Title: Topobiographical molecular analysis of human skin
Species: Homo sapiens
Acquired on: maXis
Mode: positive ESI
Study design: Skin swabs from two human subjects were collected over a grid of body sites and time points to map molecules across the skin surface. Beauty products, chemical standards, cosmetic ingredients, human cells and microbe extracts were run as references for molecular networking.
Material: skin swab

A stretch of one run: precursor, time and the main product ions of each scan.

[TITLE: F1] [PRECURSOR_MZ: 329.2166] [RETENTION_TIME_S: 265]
No.,m/z,Int.
1,95.088,8
2,97.095,6
3,105.033,33
4,123.043,6
5,123.120,5
6,135.113,6
7,139.112,10
8,149.058,100
9,157.120,13
10,158.124,5
11,159.118,5
12,172.105,6
13,183.043,5
14,190.073,5
15,195.140,6
16,196.115,5
17,225.041,5
18,232.159,5
19,249.109,5
20,257.190,5
21,276.200,5
22,293.211,26
23,294.212,13
24,295.221,11
25,296.224,10
26,304.298,6
27,311.215,8
28,312.221,7
$$$$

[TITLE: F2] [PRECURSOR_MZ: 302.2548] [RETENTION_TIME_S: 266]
No.,m/z,Int.
1,109.098,4
2,113.057,4
3,159.113,3
4,183.171,7
5,184.175,4
6,200.200,5
7,236.237,22
8,237.237,4
9,248.103,3
10,248.235,6
11,249.218,4
12,254.241,5
13,264.228,8
14,265.239,4
15,266.246,100
16,267.249,25
17,268.248,3
18,284.255,10
19,285.254,4
20,300.059,4
$$$$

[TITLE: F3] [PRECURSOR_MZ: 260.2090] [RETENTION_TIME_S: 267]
No.,m/z,Int.
1,106.087,100
2,113.059,45
3,115.053,40
4,125.098,38
5,156.177,33
6,159.146,34
7,169.047,34
8,169.150,33
9,191.149,40
10,199.061,40
11,199.177,48
12,200.167,43
13,221.050,34
14,227.163,33
15,232.126,34
16,244.242,28
17,248.131,41
18,258.130,36
19,258.168,34
$$$$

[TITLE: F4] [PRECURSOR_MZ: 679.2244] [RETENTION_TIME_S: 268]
No.,m/z,Int.
1,101.058,4
2,105.032,3
3,117.069,3
4,123.078,4
5,263.101,3
6,307.185,3
7,335.184,5
8,337.102,47
9,338.109,7
10,341.210,4
11,365.135,100
12,366.135,21
13,367.145,4
14,381.221,4
15,392.235,4
16,406.294,4
17,414.445,4
18,416.763,3
19,448.859,3
20,528.469,3
21,561.667,4
22,565.352,3
23,575.066,4
24,575.361,4
25,579.704,4
26,602.816,4
27,645.350,4
28,648.364,3
$$$$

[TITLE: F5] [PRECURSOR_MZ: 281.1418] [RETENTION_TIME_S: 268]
No.,m/z,Int.
1,95.056,9
2,95.085,14
3,107.048,26
4,115.053,12
5,117.068,17
6,123.043,17
7,125.096,9
8,128.061,19
9,133.064,47
10,145.063,20
11,147.079,13
12,149.023,12
13,149.095,10
14,159.116,17
15,163.075,9
16,171.116,15
17,187.107,9
18,211.074,100
19,211.111,11
20,212.082,21
21,213.088,31
22,225.088,31
23,226.092,15
24,238.093,9
25,239.103,15
26,240.107,9
27,245.128,11
28,263.141,15
$$$$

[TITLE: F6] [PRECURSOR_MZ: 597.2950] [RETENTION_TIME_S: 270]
No.,m/z,Int.
1,107.049,10
2,117.066,5
3,120.051,4
4,123.039,7
5,128.064,5
6,133.062,9
7,147.077,7
8,159.112,4
9,163.073,4
10,168.066,4
11,199.074,6
12,207.083,7
13,211.074,26
14,225.092,6
15,226.099,6
16,235.113,5
17,240.111,6
18,249.113,5
19,280.144,5
20,281.152,100
21,282.153,27
22,283.157,7
23,423.651,5
24,468.237,5
25,561.337,5
26,565.036,5
27,569.449,7
28,595.342,11
$$$$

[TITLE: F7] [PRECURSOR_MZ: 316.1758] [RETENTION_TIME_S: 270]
No.,m/z,Int.
1,105.033,26
2,106.037,7
3,107.047,11
4,123.042,11
5,133.065,13
6,139.077,6
7,147.047,5
8,149.058,100
9,150.061,14
10,151.111,7
11,153.065,9
12,153.124,6
13,163.072,6
14,165.088,6
15,171.108,5
16,174.025,6
17,177.088,17
18,179.105,6
19,187.112,8
20,199.072,5
21,211.073,8
22,239.100,10
23,240.108,8
24,251.156,7
25,281.152,51
26,282.154,8
27,305.088,6
28,313.194,8
$$$$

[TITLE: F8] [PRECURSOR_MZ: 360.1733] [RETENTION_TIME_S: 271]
No.,m/z,Int.
1,105.033,28
2,163.073,100
3,164.078,21
4,313.196,3
5,330.242,3
$$$$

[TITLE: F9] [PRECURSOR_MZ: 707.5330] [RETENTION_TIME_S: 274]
No.,m/z,Int.
1,109.097,6
2,121.060,5
3,135.083,5
4,137.101,6
5,163.068,5
6,177.120,6
7,191.144,5
8,219.101,5
9,222.130,5
10,237.169,6
11,247.093,5
12,287.172,7
13,293.204,5
14,315.104,5
15,362.233,5
16,364.192,5
17,365.135,100
18,365.191,11
19,365.275,10
20,366.133,15
21,366.286,5
22,367.135,7
23,405.232,5
24,450.169,5
25,514.178,5
26,528.665,6
27,621.102,6
28,627.714,5
$$$$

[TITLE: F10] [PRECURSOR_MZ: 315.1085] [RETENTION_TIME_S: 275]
No.,m/z,Int.
1,85.945,7
2,95.082,5
3,105.031,32
4,106.035,6
5,107.038,6
6,122.066,5
7,125.098,5
8,127.110,6
9,137.101,6
10,147.117,6
11,149.058,100
12,150.063,16
13,161.065,8
14,173.108,6
15,177.090,16
16,178.101,6
17,181.112,6
18,200.046,5
19,223.201,6
20,225.032,5
21,237.092,5
22,246.087,5
23,276.208,6
24,277.217,6
25,299.264,6
26,308.162,5
$$$$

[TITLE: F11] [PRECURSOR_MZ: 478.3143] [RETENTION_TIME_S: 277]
No.,m/z,Int.
1,95.083,12
2,104.066,12
3,105.032,13
4,109.095,10
5,151.111,10
6,173.056,10
7,197.116,12
8,201.164,10
9,206.101,11
10,221.145,12
11,243.171,10
12,245.140,11
13,247.080,11
14,271.153,27
15,293.163,10
16,298.274,15
17,316.283,100
18,317.284,27
19,317.317,11
20,327.113,11
21,331.233,12
22,343.266,11
23,362.131,12
24,364.655,12
25,374.181,11
26,391.164,12
27,439.260,10
28,461.328,10
$$$$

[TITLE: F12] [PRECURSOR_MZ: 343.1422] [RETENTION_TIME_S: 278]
No.,m/z,Int.
1,105.033,65
2,107.034,5
3,109.095,5
4,116.997,5
5,125.091,5
6,127.112,4
7,163.075,100
8,163.118,4
9,164.079,23
10,167.147,4
11,195.097,4
12,199.024,5
13,213.043,4
14,215.023,6
15,218.116,5
16,219.136,4
17,219.171,4
18,240.230,21
19,241.232,7
20,242.244,5
21,271.160,5
22,283.174,4
23,284.272,5
24,297.136,5
25,297.201,5
26,303.146,4
27,307.224,6
28,341.236,5
$$$$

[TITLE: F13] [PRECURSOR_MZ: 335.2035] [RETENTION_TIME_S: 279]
No.,m/z,Int.
1,99.079,45
2,100.073,43
3,105.031,71
4,106.036,67
5,111.078,45
6,141.113,49
7,149.056,100
8,150.062,86
9,163.072,47
10,173.043,47
11,204.998,43
12,234.187,51
13,262.209,41
14,272.159,41
15,294.097,41
16,295.223,41
17,298.271,49
18,299.206,41
19,313.204,53
20,315.203,55
21,316.036,43
22,316.280,65
23,316.662,55
24,317.169,96
25,318.192,47
26,324.153,45
27,332.273,53
28,333.316,45
$$$$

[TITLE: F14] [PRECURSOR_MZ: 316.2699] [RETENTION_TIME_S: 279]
No.,m/z,Int.
1,95.083,3
2,105.032,26
3,125.091,4
4,134.068,3
5,143.103,4
6,149.059,100
7,150.060,10
8,151.062,3
9,153.090,4
10,156.108,4
11,164.077,4
12,176.970,3
13,177.089,19
14,178.089,3
15,186.065,4
16,209.063,3
17,216.106,3
18,227.124,3
19,235.107,3
20,238.254,4
21,270.005,3
22,270.126,4
23,279.214,3
24,280.259,21
25,281.262,14
26,291.145,5
27,297.098,3
28,298.272,12
$$$$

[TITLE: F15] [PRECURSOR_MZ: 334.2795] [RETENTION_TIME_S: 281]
No.,m/z,Int.
1,94.065,8
2,97.099,6
3,105.032,31
4,106.036,8
5,107.070,7
6,114.133,6
7,117.001,7
8,129.110,6
9,133.085,6
10,146.085,9
11,149.058,100
12,150.061,54
13,167.072,6
14,169.160,6
15,181.013,6
16,221.104,8
17,233.187,6
18,241.015,6
19,249.891,6
20,266.043,6
21,268.260,6
22,277.048,7
23,280.256,10
24,297.678,8
25,298.278,6
26,305.074,6
27,316.283,28
28,318.287,7
$$$$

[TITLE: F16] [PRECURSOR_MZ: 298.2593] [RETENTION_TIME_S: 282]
No.,m/z,Int.
1,107.072,8
2,117.092,8
3,122.094,9
4,123.083,10
5,125.103,12
6,135.122,10
7,139.103,9
8,148.120,8
9,153.095,8
10,159.103,8
11,177.088,13
12,178.087,10
13,195.036,8
14,200.232,9
15,219.216,9
16,239.231,8
17,240.231,8
18,250.249,8
19,252.270,9
20,257.248,16
21,262.248,12
22,277.697,9
23,278.248,8
24,279.228,8
25,280.261,100
26,281.258,13
27,281.324,8
28,291.155,9
$$$$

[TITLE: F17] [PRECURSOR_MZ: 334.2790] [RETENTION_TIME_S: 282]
No.,m/z,Int.
1,105.032,31
2,106.035,13
3,120.060,7
4,121.099,7
5,129.020,7
6,135.041,6
7,139.108,6
8,141.090,6
9,143.096,10
10,149.059,100
11,150.063,24
12,151.057,6
13,163.143,6
14,190.120,6
15,207.095,6
16,209.132,7
17,268.260,6
18,280.231,6
19,280.262,11
20,294.172,6
21,298.267,18
22,299.182,7
23,303.125,7
24,316.280,16
25,317.281,6
$$$$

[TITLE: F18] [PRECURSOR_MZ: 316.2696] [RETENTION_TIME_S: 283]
No.,m/z,Int.
1,105.031,16
2,149.058,54
3,150.062,8
4,177.089,9
5,197.185,6
6,214.213,3
7,235.240,3
8,250.253,12
9,251.253,6
10,262.251,5
11,263.232,5
12,278.248,4
13,280.263,100
14,281.264,18
15,298.273,10
$$$$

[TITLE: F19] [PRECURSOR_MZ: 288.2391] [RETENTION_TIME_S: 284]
No.,m/z,Int.
1,88.072,11
2,106.086,19
3,108.080,11
4,109.101,10
5,113.057,12
6,114.065,10
7,125.060,10
8,129.088,11
9,131.081,11
10,135.115,12
11,149.131,12
12,151.108,11
13,153.129,11
14,159.118,13
15,163.105,11
16,179.068,13
17,179.105,11
18,188.061,16
19,191.105,11
20,195.020,11
21,203.106,11
22,225.059,12
23,227.198,100
24,240.117,14
25,245.184,10
26,266.265,12
27,271.097,12
28,271.120,12
$$$$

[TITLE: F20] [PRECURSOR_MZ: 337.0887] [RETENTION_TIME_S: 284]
No.,m/z,Int.
1,109.101,28
2,163.075,33
3,177.091,30
4,179.001,25
5,191.078,32
6,191.174,25
7,197.043,25
8,199.139,30
9,205.188,26
10,231.166,30
11,235.164,26
12,265.111,29
13,289.177,28
14,297.148,24
15,299.202,21
16,301.200,26
17,302.212,26
18,308.144,37
19,319.230,30
20,319.296,25
21,334.224,30
22,335.188,100
$$$$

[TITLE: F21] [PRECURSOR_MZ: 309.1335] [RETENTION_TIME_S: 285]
No.,m/z,Int.
1,102.046,28
2,107.048,47
3,115.052,39
4,117.070,35
5,119.046,37
6,131.047,36
7,133.063,48
8,137.058,100
9,147.043,64
10,158.067,27
11,161.058,83
12,162.065,49
13,171.080,35
14,175.076,40
15,178.075,33
16,185.094,53
17,197.059,34
18,203.112,47
19,207.079,44
20,215.082,33
21,229.083,30
22,235.075,63
23,249.123,56
24,255.100,34
25,267.098,36
26,277.119,93
27,281.153,40
28,291.194,47
$$$$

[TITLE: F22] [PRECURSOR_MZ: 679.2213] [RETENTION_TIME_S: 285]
No.,m/z,Int.
1,95.051,4
2,95.087,4
3,121.064,4
4,123.109,4
5,125.098,4
6,130.074,4
7,140.146,4
8,159.112,6
9,162.066,4
10,214.077,4
11,244.114,4
12,321.100,4
13,325.203,4
14,335.167,5
15,335.215,4
16,337.104,39
17,338.109,13
18,340.234,4
19,342.199,4
20,343.141,4
21,365.133,100
22,366.137,22
23,367.141,8
24,378.695,4
25,397.121,4
26,437.163,4
27,438.757,4
28,502.761,4
$$$$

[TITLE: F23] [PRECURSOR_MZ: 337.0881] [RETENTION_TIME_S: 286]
No.,m/z,Int.
1,137.150,33
2,150.064,26
3,157.101,25
4,165.084,23
5,167.108,29
6,177.089,26
7,183.124,38
8,193.087,24
9,196.865,24
10,202.119,29
11,205.114,24
12,207.184,27
13,212.199,17
14,223.213,27
15,267.174,25
16,304.113,27
17,310.172,29
18,335.170,38
19,335.216,100
$$$$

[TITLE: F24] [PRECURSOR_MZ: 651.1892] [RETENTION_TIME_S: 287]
No.,m/z,Int.
1,105.034,6
2,125.065,6
3,127.994,8
4,158.928,6
5,163.146,6
6,173.111,6
7,205.126,6
8,213.112,6
9,244.148,6
10,261.106,6
11,273.114,6
12,277.141,5
13,283.151,6
14,305.164,5
15,313.261,6
16,335.203,10
17,337.104,100
18,338.104,30
19,339.108,8
20,339.207,9
21,365.136,14
22,481.307,6
23,601.387,6
24,614.618,6
25,633.266,7
26,648.329,6
27,649.278,7
28,649.439,9
$$$$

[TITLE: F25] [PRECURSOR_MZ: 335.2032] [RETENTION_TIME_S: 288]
No.,m/z,Int.
1,105.032,26
2,106.034,24
3,115.048,20
4,121.060,23
5,137.096,22
6,149.059,50
7,150.062,100
8,151.113,21
9,159.116,22
10,165.064,25
11,184.140,21
12,189.052,21
13,239.175,21
14,258.114,23
15,283.167,21
16,283.231,21
17,293.167,24
18,295.203,25
19,296.064,22
20,296.307,20
21,301.207,20
22,303.316,21
23,309.136,21
24,313.215,21
25,316.281,45
26,325.153,26
27,333.167,20
28,333.205,56
$$$$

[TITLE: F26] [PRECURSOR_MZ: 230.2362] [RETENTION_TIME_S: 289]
No.,m/z,Int.
1,105.033,84
2,123.052,45
3,149.059,100
4,149.099,57
5,172.053,59
6,187.122,50
7,212.234,91
8,215.017,41
9,228.168,48
$$$$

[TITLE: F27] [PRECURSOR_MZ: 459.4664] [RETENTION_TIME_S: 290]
No.,m/z,Int.
1,121.111,5
2,131.078,6
3,164.074,7
4,167.018,5
5,175.070,6
6,175.144,7
7,197.144,6
8,203.183,5
9,212.237,6
10,215.120,6
11,222.107,6
12,227.137,10
13,230.245,100
14,231.249,16
15,234.123,6
16,251.197,7
17,267.096,5
18,283.184,5
19,309.091,5
20,313.169,6
21,319.119,6
22,323.155,6
23,342.390,5
24,409.244,5
25,427.190,7
26,427.241,6
27,442.195,7
28,457.215,9
$$$$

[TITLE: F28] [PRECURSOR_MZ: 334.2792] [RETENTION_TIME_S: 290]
No.,m/z,Int.
1,100.988,5
2,105.032,39
3,106.033,4
4,109.066,5
5,111.074,4
6,119.077,4
7,123.122,4
8,141.068,4
9,148.113,6
10,149.058,100
11,150.061,11
12,151.062,5
13,151.148,4
14,159.108,5
15,177.157,4
16,181.117,4
17,183.132,4
18,196.996,4
19,201.085,4
20,206.078,4
21,233.075,5
22,257.957,5
23,264.008,4
24,295.049,4
25,298.270,9
26,305.129,4
27,316.283,18
28,317.291,5
$$$$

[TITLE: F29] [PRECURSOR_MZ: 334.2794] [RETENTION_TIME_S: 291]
No.,m/z,Int.
1,97.061,6
2,105.032,28
3,107.085,4
4,149.058,100
5,150.060,14
6,151.062,5
7,155.104,6
8,164.145,5
9,205.060,4
10,226.113,5
11,227.128,4
12,237.059,5
13,245.237,4
14,254.057,4
15,265.211,5
16,267.060,5
17,268.260,4
18,269.186,4
19,270.276,5
20,279.195,4
21,280.257,4
22,297.242,4
23,313.092,6
24,316.283,15
25,317.152,4
26,317.281,4
27,329.188,6
28,332.316,16
$$$$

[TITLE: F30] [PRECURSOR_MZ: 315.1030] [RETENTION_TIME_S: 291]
No.,m/z,Int.
1,105.032,25
2,106.036,6
3,125.094,6
4,135.114,5
5,147.114,6
6,149.057,100
7,150.060,15
8,155.106,6
9,165.130,6
10,177.030,6
11,177.088,16
12,235.165,5
13,248.113,7
14,250.256,6
15,268.263,9
16,269.189,7
17,272.261,7
18,275.093,5
19,279.197,9
20,280.262,21
21,291.121,5
22,296.143,8
23,297.145,6
24,298.272,12
25,299.065,5
26,312.160,5
27,313.131,5
28,313.168,9
$$$$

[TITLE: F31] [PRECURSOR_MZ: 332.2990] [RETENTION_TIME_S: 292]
No.,m/z,Int.
1,98.981,4
2,100.081,4
3,105.032,27
4,120.907,4
5,147.115,5
6,149.059,100
7,150.060,17
8,173.114,4
9,187.084,5
10,209.189,4
11,219.139,4
12,239.237,5
13,244.972,4
14,251.232,4
15,255.010,4
16,263.104,5
17,263.137,4
18,265.030,4
19,278.221,5
20,279.229,3
21,288.184,5
22,294.203,5
23,297.206,5
24,304.095,4
25,314.303,4
26,315.224,5
27,316.259,5
28,321.040,5
$$$$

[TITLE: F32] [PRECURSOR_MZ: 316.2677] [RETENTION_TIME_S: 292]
No.,m/z,Int.
1,98.065,6
2,105.033,42
3,107.036,6
4,127.112,7
5,149.058,100
6,150.061,7
7,155.103,8
8,157.101,7
9,165.092,7
10,175.147,7
11,177.090,22
12,183.100,8
13,204.054,7
14,210.159,8
15,219.130,8
16,223.130,7
17,244.083,8
18,244.260,6
19,261.180,7
20,261.215,8
21,262.183,6
22,280.195,12
23,280.263,11
24,295.117,6
25,297.144,12
26,297.207,6
27,298.148,10
28,298.276,11
$$$$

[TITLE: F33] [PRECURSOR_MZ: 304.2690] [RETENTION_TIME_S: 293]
No.,m/z,Int.
1,105.031,23
2,111.081,22
3,111.114,23
4,113.059,43
5,114.063,25
6,119.084,29
7,122.078,22
8,168.094,23
9,174.088,27
10,185.099,27
11,192.093,25
12,209.057,24
13,218.084,27
14,221.068,22
15,225.092,30
16,242.985,23
17,247.226,22
18,250.065,23
19,256.261,93
20,258.108,23
21,263.127,22
22,263.163,23
23,265.166,22
24,268.261,75
25,269.264,39
26,272.133,23
27,284.145,22
28,286.274,100
$$$$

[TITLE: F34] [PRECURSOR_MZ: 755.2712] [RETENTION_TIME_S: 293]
No.,m/z,Int.
1,119.090,55
2,120.084,49
3,123.073,64
4,134.997,55
5,157.093,51
6,167.081,49
7,179.089,55
8,187.108,53
9,195.115,51
10,211.106,49
11,249.150,49
12,253.156,89
13,263.240,49
14,337.099,53
15,339.128,87
16,346.268,49
17,353.190,51
18,357.195,51
19,365.135,72
20,443.099,49
21,501.108,53
22,506.280,55
23,555.319,53
24,604.356,62
25,614.290,100
26,650.046,64
27,673.723,57
28,695.283,57
$$$$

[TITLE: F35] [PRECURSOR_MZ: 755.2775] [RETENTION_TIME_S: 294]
No.,m/z,Int.
1,105.073,37
2,119.080,44
3,123.081,34
4,132.093,42
5,135.074,35
6,144.088,34
7,145.099,40
8,153.070,66
9,155.084,84
10,169.088,50
11,184.075,63
12,195.120,45
13,196.124,37
14,257.070,35
15,273.187,44
16,303.188,37
17,327.020,35
18,337.101,53
19,349.167,35
20,365.134,100
21,435.233,39
22,448.345,39
23,455.263,35
24,465.909,55
25,499.267,44
26,515.224,48
27,557.336,44
28,645.063,52
$$$$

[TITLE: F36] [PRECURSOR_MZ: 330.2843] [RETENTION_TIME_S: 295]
No.,m/z,Int.
1,98.983,4
2,105.032,27
3,106.036,8
4,112.994,5
5,122.037,5
6,123.043,5
7,123.078,5
8,123.112,4
9,131.049,5
10,147.074,4
11,149.058,100
12,150.063,14
13,155.111,5
14,159.101,4
15,161.131,5
16,175.990,4
17,176.991,5
18,201.148,4
19,216.112,4
20,226.188,4
21,231.115,4
22,253.004,5
23,258.197,4
24,261.117,5
25,265.260,4
26,291.189,4
27,294.220,4
28,295.220,4
$$$$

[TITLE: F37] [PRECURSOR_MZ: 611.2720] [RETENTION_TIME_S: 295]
No.,m/z,Int.
1,185.106,11
2,213.054,18
3,225.145,12
4,234.089,11
5,235.077,17
6,267.152,19
7,268.157,20
8,293.205,14
9,315.107,21
10,337.102,15
11,362.169,11
12,366.137,15
13,371.159,13
14,383.166,15
15,385.180,22
16,386.174,11
17,405.020,11
18,453.231,13
19,503.233,13
20,557.270,37
21,558.268,13
22,559.284,11
23,575.277,100
24,576.282,37
25,577.283,12
26,593.291,39
27,594.284,18
28,609.317,13
$$$$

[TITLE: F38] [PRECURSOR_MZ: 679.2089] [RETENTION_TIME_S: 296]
No.,m/z,Int.
1,111.095,3
2,121.060,3
3,123.047,3
4,127.076,3
5,247.133,3
6,249.037,3
7,297.156,3
8,309.206,3
9,337.101,56
10,338.106,12
11,339.105,5
12,355.113,3
13,365.135,100
14,366.137,26
15,367.141,4
16,530.230,3
17,632.239,3
18,669.348,3
$$$$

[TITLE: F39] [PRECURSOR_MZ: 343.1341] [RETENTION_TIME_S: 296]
No.,m/z,Int.
1,105.032,60
2,106.038,4
3,111.104,4
4,116.051,5
5,124.989,4
6,128.060,4
7,132.977,4
8,137.094,4
9,155.104,4
10,160.989,4
11,162.846,4
12,163.074,100
13,164.077,11
14,165.080,4
15,169.088,4
16,179.031,4
17,184.175,4
18,209.114,4
19,229.079,5
20,234.157,4
21,264.205,4
22,267.078,5
23,291.192,4
24,305.150,4
25,307.262,4
26,309.210,4
27,317.193,4
28,322.666,4
$$$$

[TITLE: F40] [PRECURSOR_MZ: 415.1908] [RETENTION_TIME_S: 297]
No.,m/z,Int.
1,91.060,9
2,97.024,8
3,103.053,7
4,107.083,11
5,108.086,9
6,119.084,100
7,129.069,9
8,135.077,17
9,140.118,7
10,161.121,7
11,183.097,7
12,186.017,8
13,199.167,7
14,221.056,7
15,267.118,7
16,271.146,7
17,281.137,7
18,285.133,12
19,291.186,8
20,300.918,7
21,320.253,7
22,328.128,8
23,341.192,7
24,355.181,7
25,360.144,9
26,361.277,7
27,383.241,7
28,413.268,7
$$$$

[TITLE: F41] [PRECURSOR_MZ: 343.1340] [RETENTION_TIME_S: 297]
No.,m/z,Int.
1,95.047,5
2,95.089,5
3,105.031,47
4,106.036,6
5,123.043,5
6,123.114,5
7,130.074,5
8,137.096,5
9,139.037,5
10,139.110,5
11,163.074,100
12,164.080,15
13,165.074,6
14,211.111,6
15,227.032,5
16,231.073,5
17,240.230,7
18,241.079,5
19,243.174,5
20,249.185,5
21,251.109,5
22,277.167,5
23,308.190,5
24,309.196,5
25,311.160,5
26,312.160,6
27,341.067,5
28,341.269,5
$$$$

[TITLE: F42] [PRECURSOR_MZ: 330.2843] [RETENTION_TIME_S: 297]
No.,m/z,Int.
1,105.034,9
2,109.100,4
3,123.114,5
4,149.058,100
5,150.061,10
6,211.203,3
7,228.234,3
8,264.266,10
9,294.276,42
10,295.281,12
11,312.288,4
$$$$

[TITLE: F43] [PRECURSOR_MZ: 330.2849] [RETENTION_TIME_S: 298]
No.,m/z,Int.
1,105.032,14
2,125.092,5
3,149.059,100
4,150.063,6
5,152.112,4
6,171.101,4
7,229.230,3
8,264.271,8
9,275.205,4
10,276.269,3
11,277.214,3
12,294.278,28
13,295.280,7
14,296.281,3
15,312.287,3
$$$$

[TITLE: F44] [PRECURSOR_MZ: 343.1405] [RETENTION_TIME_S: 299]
No.,m/z,Int.
1,91.058,5
2,95.082,4
3,105.033,44
4,106.035,8
5,108.082,4
6,128.060,6
7,153.090,6
8,163.074,100
9,164.079,17
10,195.170,5
11,205.120,4
12,235.055,4
13,240.179,4
14,240.229,5
15,244.173,4
16,245.094,5
17,259.963,5
18,266.183,4
19,275.244,4
20,278.145,5
21,291.192,8
22,291.270,5
23,303.991,4
24,308.218,4
25,311.178,4
26,320.107,5
27,325.146,4
28,341.199,4
$$$$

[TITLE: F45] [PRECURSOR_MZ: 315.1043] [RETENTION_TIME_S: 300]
No.,m/z,Int.
1,95.083,8
2,97.099,7
3,105.033,30
4,111.072,7
5,120.079,8
6,137.131,8
7,139.111,8
8,145.960,7
9,149.058,100
10,150.062,12
11,173.100,8
12,177.089,24
13,179.142,7
14,183.137,6
15,191.042,8
16,203.186,7
17,213.043,7
18,227.056,7
19,231.118,7
20,233.038,7
21,235.116,9
22,239.163,8
23,245.070,11
24,263.078,12
25,263.201,7
26,272.129,8
27,299.193,7
28,300.201,7
$$$$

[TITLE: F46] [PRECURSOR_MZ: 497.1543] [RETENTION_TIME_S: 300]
No.,m/z,Int.
1,109.101,67
2,111.043,51
3,123.080,58
4,150.059,60
5,159.045,53
6,163.110,51
7,171.105,74
8,172.079,58
9,181.117,49
10,190.125,47
11,193.078,51
12,197.010,51
13,209.045,63
14,213.048,58
15,247.014,49
16,261.108,81
17,291.121,49
18,312.037,51
19,313.196,51
20,324.196,53
21,337.106,51
22,343.118,51
23,420.999,51
24,441.242,51
25,445.299,100
26,445.730,53
27,446.713,63
28,475.172,49
$$$$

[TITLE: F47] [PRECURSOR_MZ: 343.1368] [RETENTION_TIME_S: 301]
No.,m/z,Int.
1,93.072,4
2,105.032,63
3,106.035,4
4,107.084,5
5,129.022,5
6,151.028,4
7,155.138,4
8,161.128,5
9,163.074,100
10,164.076,15
11,177.049,4
12,177.070,4
13,199.106,5
14,203.126,5
15,205.123,4
16,216.060,4
17,225.083,4
18,227.128,4
19,229.034,5
20,239.139,4
21,241.147,4
22,246.078,4
23,251.194,4
24,280.191,4
25,288.134,5
26,289.173,7
27,292.194,4
28,309.213,4
$$$$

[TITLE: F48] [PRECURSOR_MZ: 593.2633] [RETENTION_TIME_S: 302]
No.,m/z,Int.
1,105.071,19
2,136.053,11
3,183.081,16
4,187.110,12
5,195.084,10
6,197.056,10
7,204.085,10
8,209.063,10
9,211.075,23
10,223.070,22
11,224.077,12
12,225.088,16
13,240.074,13
14,245.134,13
15,249.099,10
16,251.128,16
17,265.118,15
18,281.128,13
19,328.109,14
20,329.113,12
21,365.129,26
22,369.146,10
23,399.156,11
24,558.270,11
25,575.278,100
26,576.278,58
27,577.281,13
28,578.282,15
$$$$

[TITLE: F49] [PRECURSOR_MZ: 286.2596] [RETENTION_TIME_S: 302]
No.,m/z,Int.
1,95.086,6
2,96.088,6
3,106.053,8
4,107.084,21
5,108.084,5
6,121.101,6
7,133.103,6
8,144.138,5
9,183.102,6
10,185.153,8
11,205.197,5
12,216.185,5
13,217.183,5
14,221.189,5
15,223.068,5
16,227.116,6
17,233.053,5
18,238.252,18
19,239.206,6
20,239.249,7
21,244.136,5
22,244.232,5
23,251.138,5
24,268.261,100
25,269.265,26
26,270.211,5
27,284.232,5
28,284.296,7
$$$$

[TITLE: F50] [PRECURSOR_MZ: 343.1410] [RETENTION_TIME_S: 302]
No.,m/z,Int.
1,91.056,3
2,105.032,36
3,106.037,3
4,119.047,4
5,121.092,3
6,124.122,4
7,129.070,3
8,145.101,3
9,163.073,100
10,164.077,17
11,189.102,3
12,191.136,3
13,213.144,3
14,223.166,3
15,227.074,4
16,247.202,4
17,258.241,3
18,265.147,3
19,267.145,3
20,301.035,4
21,305.164,3
22,307.123,3
23,307.224,3
24,308.179,3
25,315.139,3
26,316.118,4
27,333.182,4
28,343.144,3
$$$$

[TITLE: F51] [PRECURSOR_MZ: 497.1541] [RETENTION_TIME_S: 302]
No.,m/z,Int.
1,134.066,100
2,137.097,67
3,149.095,73
4,155.104,70
5,184.075,77
6,213.014,70
7,215.105,70
8,223.166,77
9,229.070,73
10,233.081,73
11,235.165,70
12,261.102,97
13,279.220,83
14,315.129,80
15,321.186,100
16,323.209,77
17,328.088,73
18,331.088,73
19,331.261,73
20,337.102,77
21,339.259,70
22,359.009,73
23,379.279,77
24,381.089,73
25,396.693,73
26,419.105,70
27,437.250,70
28,495.257,77
$$$$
